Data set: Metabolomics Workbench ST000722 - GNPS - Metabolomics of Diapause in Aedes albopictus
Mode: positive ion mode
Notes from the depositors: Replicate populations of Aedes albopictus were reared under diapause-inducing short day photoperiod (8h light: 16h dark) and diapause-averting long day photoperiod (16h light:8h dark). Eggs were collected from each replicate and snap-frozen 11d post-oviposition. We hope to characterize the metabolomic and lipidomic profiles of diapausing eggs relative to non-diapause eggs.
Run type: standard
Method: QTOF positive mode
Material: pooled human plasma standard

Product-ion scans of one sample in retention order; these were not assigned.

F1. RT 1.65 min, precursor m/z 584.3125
{"masses": [104.1070, 184.0715, 421.2336, 479.3268, 496.3410, 497.3438, 525.2361, 531.4502, 549.4471, 584.3096],
 "heights": [3, 5, 3, 3, 12, 41, 17, 2, 8, 100]}

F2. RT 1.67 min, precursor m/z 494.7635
{"masses": [104.1057, 177.1261, 184.0731, 306.2609, 435.1636, 458.3790, 459.3434, 459.3692, 476.3885, 477.3767],
 "heights": [48, 22, 100, 29, 12, 24, 24, 12, 36, 84]}

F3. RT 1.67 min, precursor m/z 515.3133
{"masses": [104.1078, 162.9470, 313.2742, 431.1862, 475.2123, 478.2551, 478.3323, 485.7789, 513.6782, 515.3135],
 "heights": [9, 2, 4, 5, 3, 2, 15, 6, 2, 100]}

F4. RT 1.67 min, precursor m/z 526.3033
{"masses": [104.1054, 185.0754, 385.2750, 459.2444, 468.3135, 473.3636, 483.2473, 509.3839, 518.3209, 526.2971],
 "heights": [15, 6, 6, 40, 7, 10, 9, 17, 67, 100]}

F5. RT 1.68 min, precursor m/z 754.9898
{"masses": [104.1082, 184.0748, 459.2534, 478.3298, 496.3380, 497.3395, 518.3204, 519.3240, 754.9883],
 "heights": [4, 7, 14, 7, 74, 5, 100, 4, 61]}

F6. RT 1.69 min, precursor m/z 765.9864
{"masses": [459.2497, 518.3220, 519.3281, 765.9861],
 "heights": [24, 100, 5, 20]}

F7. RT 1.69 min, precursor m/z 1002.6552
{"masses": [478.3292, 496.3410, 510.3571, 518.3237, 534.2956, 754.9885, 991.6735, 992.6746, 999.4526, 1002.6563],
 "heights": [1, 6, 1, 3, 1, 1, 21, 2, 1, 100]}

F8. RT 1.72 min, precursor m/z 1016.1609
{"masses": [496.3396, 497.3409, 518.3222, 519.3245, 520.3301, 521.3353, 991.6755, 992.6836, 1013.6567, 1016.1660],
 "heights": [7, 2, 6, 7, 7, 2, 5, 4, 5, 100]}

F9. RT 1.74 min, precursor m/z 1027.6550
{"masses": [496.3393, 518.3229, 519.3235, 535.2982, 544.3339, 991.6671, 1013.6511, 1014.6580, 1015.6589, 1027.6660],
 "heights": [4, 11, 6, 2, 2, 4, 13, 11, 6, 100]}

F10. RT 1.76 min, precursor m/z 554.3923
{"masses": [184.0732, 478.3285, 496.3391, 554.3934],
 "heights": [13, 9, 100, 13]}

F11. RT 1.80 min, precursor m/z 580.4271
{"masses": [184.0727, 504.3434, 522.3552],
 "heights": [12, 7, 100]}

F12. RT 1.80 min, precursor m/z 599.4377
{"masses": [59.0621, 104.1087, 319.1982, 344.1920, 497.3324, 497.3535, 498.3354, 525.1648, 582.2314, 582.4579],
 "heights": [92, 100, 69, 9, 18, 11, 15, 12, 24, 15]}

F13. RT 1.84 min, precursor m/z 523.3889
{"masses": [86.0974, 104.1077, 105.1110, 125.0002, 184.0736, 185.0764, 340.2933, 446.2741, 505.3483, 521.6957],
 "heights": [4, 22, 6, 6, 100, 34, 7, 4, 68, 6]}

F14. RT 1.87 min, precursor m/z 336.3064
{"masses": [89.0605, 133.0838, 151.0965, 319.2840, 336.3104],
 "heights": [22, 7, 100, 38, 33]}

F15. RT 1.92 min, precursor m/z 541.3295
{"masses": [104.1093, 219.1752, 281.2473, 488.4170, 504.3467, 505.4259, 506.4316, 511.7931, 523.4388, 541.3260],
 "heights": [5, 5, 5, 4, 10, 10, 5, 4, 12, 100]}

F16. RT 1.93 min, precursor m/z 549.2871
{"masses": [59.0622, 119.0831, 184.0743, 185.0779, 263.1311, 435.1710, 490.2464, 531.3611, 532.2793, 549.2905],
 "heights": [7, 2, 9, 3, 1, 2, 4, 2, 12, 100]}

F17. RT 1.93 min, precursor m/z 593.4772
{"masses": [279.2362, 280.2320, 435.3478, 461.3680, 533.3498, 557.4578, 558.4568, 575.4720, 576.4739, 593.4827],
 "heights": [11, 12, 8, 10, 11, 36, 38, 90, 21, 100]}

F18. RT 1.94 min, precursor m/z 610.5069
{"masses": [279.2306, 389.3429, 403.3523, 435.3442, 523.3597, 539.4491, 557.4526, 575.4657, 593.4775, 610.5036],
 "heights": [11, 7, 6, 11, 6, 8, 52, 100, 73, 33]}

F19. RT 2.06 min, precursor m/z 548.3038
{"masses": [119.0856, 133.0645, 184.0732, 263.1275, 307.1173, 397.2014, 411.1781, 489.2354, 530.3585, 531.2742],
 "heights": [35, 8, 12, 13, 5, 14, 8, 13, 7, 100]}

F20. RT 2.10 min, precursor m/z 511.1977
{"masses": [86.0975, 104.1077, 105.1110, 125.0003, 184.0737, 185.0769, 328.2936, 455.1319, 493.3477, 511.1959],
 "heights": [4, 22, 7, 6, 100, 29, 6, 22, 57, 25]}

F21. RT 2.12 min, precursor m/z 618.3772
{"masses": [88.0766, 88.1131, 119.0853, 397.2039, 531.2700, 616.4074, 618.3773],
 "heights": [1, 21, 1, 1, 3, 1, 100]}

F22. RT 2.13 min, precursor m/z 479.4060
{"masses": [59.0620, 149.0441, 207.0331, 223.0575, 223.0727, 297.0809, 355.0677, 371.1064, 445.1217, 463.1266],
 "heights": [67, 34, 93, 33, 25, 100, 47, 48, 35, 24]}

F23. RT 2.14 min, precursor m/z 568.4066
{"masses": [184.0733, 492.3334, 510.3564, 568.3993],
 "heights": [15, 5, 100, 21]}

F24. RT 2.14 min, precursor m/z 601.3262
{"masses": [71.0621, 531.2735, 533.2793, 583.4285, 599.4268, 601.3256],
 "heights": [14, 1, 1, 1, 2, 100]}

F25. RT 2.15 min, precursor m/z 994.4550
{"masses": [377.0924, 433.1536, 489.2149, 506.2428, 865.3019, 921.3583, 977.4268, 994.4506],
 "heights": [18, 84, 100, 42, 23, 12, 23, 63]}

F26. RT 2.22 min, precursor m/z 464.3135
{"masses": [88.1139, 171.1363, 292.2969, 310.3057, 390.2850, 401.3376, 411.3237, 446.3024, 447.3469, 464.3113],
 "heights": [2, 6, 16, 12, 3, 3, 3, 7, 4, 100]}

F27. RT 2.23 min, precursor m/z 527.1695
{"masses": [184.0722, 185.0719, 453.1320, 454.1254, 457.1548, 471.1076, 509.1950, 510.1895, 527.1705],
 "heights": [7, 3, 3, 6, 5, 9, 2, 55, 100]}

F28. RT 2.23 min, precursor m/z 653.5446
{"masses": [59.0622, 123.0941, 295.1966, 296.1980, 551.4359, 552.4383, 593.2639, 593.4161, 635.4486, 653.5503],
 "heights": [8, 2, 13, 8, 2, 24, 2, 7, 3, 100]}

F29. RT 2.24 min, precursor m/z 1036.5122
{"masses": [119.0847, 397.1993, 506.3707, 531.2693, 547.2703, 548.2990, 1036.5092],
 "heights": [3, 5, 7, 100, 3, 48, 51]}

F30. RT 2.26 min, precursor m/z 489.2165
{"masses": [129.0099, 147.0215, 175.0110, 241.0647, 321.0287, 377.0901, 433.1544, 445.3404, 489.2196],
 "heights": [4, 18, 4, 5, 38, 100, 52, 4, 87]}
